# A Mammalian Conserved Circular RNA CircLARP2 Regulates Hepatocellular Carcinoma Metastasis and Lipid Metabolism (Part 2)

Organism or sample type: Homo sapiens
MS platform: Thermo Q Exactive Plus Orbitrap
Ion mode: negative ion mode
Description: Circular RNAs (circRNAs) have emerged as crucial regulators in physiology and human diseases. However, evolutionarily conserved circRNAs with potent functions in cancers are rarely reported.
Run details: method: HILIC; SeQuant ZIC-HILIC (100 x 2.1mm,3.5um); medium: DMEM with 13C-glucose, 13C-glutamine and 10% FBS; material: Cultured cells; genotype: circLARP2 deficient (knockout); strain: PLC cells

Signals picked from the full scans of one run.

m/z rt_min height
735.542 8.52 4.4e5
739.555 8.52 3.9e5
733.535 8.52 3.8e5
743.569 8.52 3.8e5
732.532 8.52 2.9e5
731.528 8.52 2.7e5
725.508 8.52 2.4e5
747.582 8.52 2.2e5
730.525 8.52 1.8e5
803.528 8.52 1.4e5
729.522 8.52 1.4e5
759.551 8.55 8.5e5
751.524 8.55 7.8e5
763.564 8.55 6.6e5
757.544 8.55 5.5e5
758.547 8.55 5.2e5
769.584 8.55 4.2e5
756.541 8.55 3.7e5
767.578 8.55 3.7e5
748.514 8.55 3.1e5
755.537 8.55 2.7e5
773.598 8.55 2.6e5
819.512 8.55 2.4e5
829.544 8.55 2.2e5
754.534 8.55 2.2e5
827.543 8.55 1.8e5
825.531 8.55 1.8e5
585.329 8.55 1.6e5
833.557 8.55 1.4e5
223.028 8.55 1.4e5
165.041 8.56 1.3e5
463.285 8.57 3.2e5
784.563 8.57 2.4e5
777.540 8.57 8.5e5
774.530 8.57 4.5e5
787.573 8.57 4.3e5
845.527 8.57 2.5e5
783.560 8.57 2.2e5
791.586 8.57 2.2e5
782.557 8.57 1.7e5
842.517 8.57 1.4e5
785.567 8.58 3.6e5
725.555 8.59 3.5e5
787.522 8.59 7.1e5
729.569 8.59 5.8e5
727.562 8.59 4.9e5
855.510 8.59 3.0e5
733.582 8.59 2.4e5
797.556 8.59 1.9e5
748.565 8.59 1.7e5
795.550 8.59 1.6e5
723.550 8.59 1.4e5
821.565 8.62 1.4e5
813.539 8.62 6.7e5
755.584 8.62 6.7e5
736.493 8.62 4.0e5
751.571 8.62 3.2e5
759.598 8.62 3.0e5
823.572 8.62 2.0e5
739.503 8.62 1.8e5
753.577 8.63 4.9e5
881.526 8.63 2.3e5
800.545 8.64 3.6e5
803.555 8.65 5.7e5
813.588 8.65 1.4e5
871.543 8.65 2.0e5
686.477 8.67 3.7e5
689.487 8.67 2.1e5
754.464 8.67 1.4e5
762.508 8.69 3.1e5
134.047 8.69 1.8e5
328.903 8.69 1.6e5
396.891 8.70 2.0e5
317.951 8.70 1.7e5
198.931 8.71 7.4e5
334.906 8.71 3.5e5
102.957 8.71 2.3e5
656.885 8.71 2.0e5
470.881 8.71 2.0e5
284.877 8.71 1.9e5
113.989 8.71 1.8e5
222.841 8.71 1.5e5
520.910 8.71 7.0e5
588.898 8.71 4.7e5
238.932 8.71 3.5e5
306.919 8.71 3.4e5
402.894 8.71 3.2e5
226.963 8.71 3.0e5
266.919 8.71 2.1e5
374.906 8.71 1.7e5
118.030 8.72 3.0e5
132.868 8.72 2.3e5
596.490 8.72 1.8e5
829.572 8.73 2.1e5
815.555 8.73 1.8e5
812.545 8.73 1.4e5
826.560 8.73 1.4e5
765.517 8.73 1.4e5
712.492 8.75 3.4e5
369.356 8.76 7.4e5
433.330 8.76 3.0e5
715.503 8.76 1.7e5
371.362 8.76 3.7e5
747.552 8.77 1.6e5
343.340 8.77 1.3e5
407.314 8.78 2.2e5
876.575 8.78 1.7e5
765.541 8.78 4.4e5
773.567 8.78 3.5e5
771.560 8.78 2.5e5
777.580 8.78 2.4e5
770.557 8.78 1.9e5
781.593 8.78 1.5e5
772.563 8.79 2.1e5
762.533 8.79 2.5e5
859.591 8.79 2.1e5
769.553 8.79 1.6e5
867.617 8.79 1.5e5
853.571 8.80 5.1e5
850.560 8.80 4.1e5
863.604 8.80 4.1e5
861.597 8.80 3.3e5
860.594 8.80 2.6e5
858.587 8.80 1.6e5
791.556 8.81 3.5e5
879.587 8.81 2.5e5
694.482 8.81 2.4e5
788.548 8.81 2.2e5
921.558 8.81 1.5e5
316.948 8.83 8.8e5
198.931 8.83 2.9e5
180.973 8.83 7.6e5
384.935 8.83 3.4e5
452.923 8.83 2.0e5
120.066 8.83 1.5e5
734.532 8.84 2.0e5
737.542 8.84 1.5e5
750.508 8.84 1.4e5
743.585 8.85 3.6e5
801.538 8.86 5.0e5
741.578 8.86 2.8e5
739.572 8.86 1.7e5
869.526 8.86 1.6e5
747.598 8.86 1.6e5
774.529 8.86 1.4e5
564.512 8.87 6.0e5
562.506 8.87 4.9e5
566.519 8.87 4.5e5
560.499 8.87 2.6e5
644.466 8.87 2.2e5
568.526 8.87 2.2e5
817.570 8.87 1.5e5
811.577 8.87 1.4e5
217.952 8.89 1.7e5
165.041 8.89 1.7e5
773.545 8.90 4.4e5
770.535 8.90 2.1e5
590.528 8.90 7.8e5
592.535 8.90 7.4e5
588.521 8.90 6.7e5
775.552 8.90 4.8e5
594.542 8.90 3.8e5
856.510 8.90 3.8e5
830.496 8.90 3.7e5
586.515 8.90 3.6e5
772.541 8.90 2.8e5
771.538 8.90 2.7e5
570.466 8.90 2.4e5
833.505 8.90 2.3e5
859.519 8.90 1.8e5
584.508 8.90 1.8e5
769.531 8.90 1.5e5
666.441 8.91 2.6e5
117.919 8.91 2.4e5
763.561 8.93 2.3e5
855.587 8.94 8.2e5
852.576 8.94 5.8e5
835.593 8.94 5.6e5
764.519 8.94 5.5e5
834.590 8.94 3.9e5
735.548 8.94 2.1e5
750.529 8.94 1.6e5
865.620 8.94 1.6e5
731.533 8.95 2.5e5
748.517 8.95 2.5e5
749.521 8.96 4.4e5
833.584 8.96 3.2e5
836.595 8.96 7.3e5
790.530 8.96 5.5e5
843.618 8.96 4.9e5
708.497 8.96 4.2e5
670.482 8.96 3.0e5
838.601 8.97 8.7e5
760.559 8.97 7.0e5
726.509 8.97 6.4e5
766.578 8.97 4.9e5
283.264 8.97 4.8e5
729.520 8.97 4.2e5
255.233 8.97 4.1e5
715.503 8.97 3.6e5
